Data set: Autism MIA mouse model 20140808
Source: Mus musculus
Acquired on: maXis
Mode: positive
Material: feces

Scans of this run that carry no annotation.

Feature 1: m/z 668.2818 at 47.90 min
**++++ above 50% of base peak** 335.047 462.690 487.062 515.033 547.254 569.226 571.257 585.980 589.269 590.259 608.179 609.242 627.245 645.253 650.268
**+++ 20-50%** 163.152 201.157 249.162 393.281 514.267 563.651 565.243 573.208 593.746 596.438 597.142 599.954 605.229

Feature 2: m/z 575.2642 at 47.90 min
**++++ above 50% of base peak** 142.940 145.099 145.189 187.133 196.955 252.873 277.108 353.956 358.885 398.761 420.144 442.258 445.320 455.345 471.141 477.303 498.001 499.329 501.317 509.066 513.887 520.000 522.310 523.133 523.542 538.268 546.278 555.265

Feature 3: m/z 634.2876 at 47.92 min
**++++ above 50% of base peak** 345.101 399.324 506.114 597.247
**+++ 20-50%** 136.064 196.952 210.969 228.177 230.200 234.759 305.258 381.306 431.188 457.129 459.718 462.061 477.303 546.872 551.752 556.775 558.536 573.013 575.271 581.622 597.302 604.198 608.478 611.075

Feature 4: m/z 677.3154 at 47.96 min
**++++ above 50% of base peak** 650.255 651.274
**+++ 20-50%** 161.132 276.063 287.238 383.301 526.779 537.498 565.238 584.244 586.284 611.803 623.987 625.498 628.262 629.247 632.244 634.243 634.290 635.478 646.256 651.364 652.266 654.964 655.286 659.271 669.301 673.340

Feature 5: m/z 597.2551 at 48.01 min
**++++ above 50% of base peak** 216.154 337.271 424.271 426.210 457.286 494.188 495.169 543.256 549.247 557.251 573.281 583.744 592.670 595.304 597.247
**+++ 20-50%** 198.975 199.146 281.227 331.189 391.091 411.334 455.345 499.289 519.904 523.483 531.346 555.230 562.080

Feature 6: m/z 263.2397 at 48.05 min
**++++ above 50% of base peak** 158.938 240.994 244.928
**+++ 20-50%** 45.965 97.102 134.946 135.115 136.925 150.137 159.049 181.049 182.913 197.053 198.941 198.961 199.947 204.934 216.935 218.905 228.918 237.099 240.914 244.060 245.217 252.927 254.028 255.752 260.978

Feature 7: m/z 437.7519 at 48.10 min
**++++ above 50% of base peak** 339.294 340.071 403.245 414.888
**+++ 20-50%** 136.929 155.047 223.953 257.240 277.071 279.144 316.852 350.878 350.918 362.106 365.132 368.890 372.375 376.122 379.937 381.967 387.208 394.235 397.115 406.089 416.351 419.998 420.189 432.672

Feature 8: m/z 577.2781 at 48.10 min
**++++ above 50% of base peak** 577.274
**+++ 20-50%** 142.949 147.117 155.109 193.153 220.057 230.137 272.099 289.081 387.067 389.057 389.096 398.134 416.306 425.124 472.463 489.681 497.935 500.810 501.397 510.117 526.737 533.595 541.918 557.264 574.409 575.191 575.267

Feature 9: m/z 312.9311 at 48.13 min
**++++ above 50% of base peak** 232.875 273.894 276.907 294.920
**+++ 20-50%** 136.931 210.964 224.903 230.861 230.897 233.123 242.067 249.919 253.193 258.066 262.033 262.078 265.248 267.891 272.907 277.909 281.127 289.274 291.905 295.971 299.900 306.925 307.022 311.063

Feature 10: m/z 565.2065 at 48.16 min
**++++ above 50% of base peak** 150.027 210.970 259.185 291.188 314.386 342.307 381.272 394.678 397.281 408.231 408.818 437.204 456.551 467.149 475.806 485.273 486.009 498.090 500.013 505.788 510.944 522.174 523.224 525.833 530.050 543.733 549.205 563.206

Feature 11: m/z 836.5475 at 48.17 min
**++++ above 50% of base peak** 651.521 836.549
**+++ 20-50%** 159.116 178.078 201.163 265.248 267.260 287.134 315.250 328.914 422.193 446.210 457.146 543.966 650.159 672.045 681.346 694.483 694.876 736.324 740.035 748.041 752.191 760.684 800.266 829.039 833.402 834.206

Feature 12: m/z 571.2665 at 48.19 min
**++++ above 50% of base peak** 571.260
**+++ 20-50%** 553.252
**++ 5-20%** 67.913 105.071 159.115 301.919 360.137 394.469 407.954 437.277 438.836 461.549 473.107 475.291 478.468 483.789 489.206 502.819 505.256 507.767 513.464 518.029 518.235 535.227 535.251 546.645 554.259 555.302
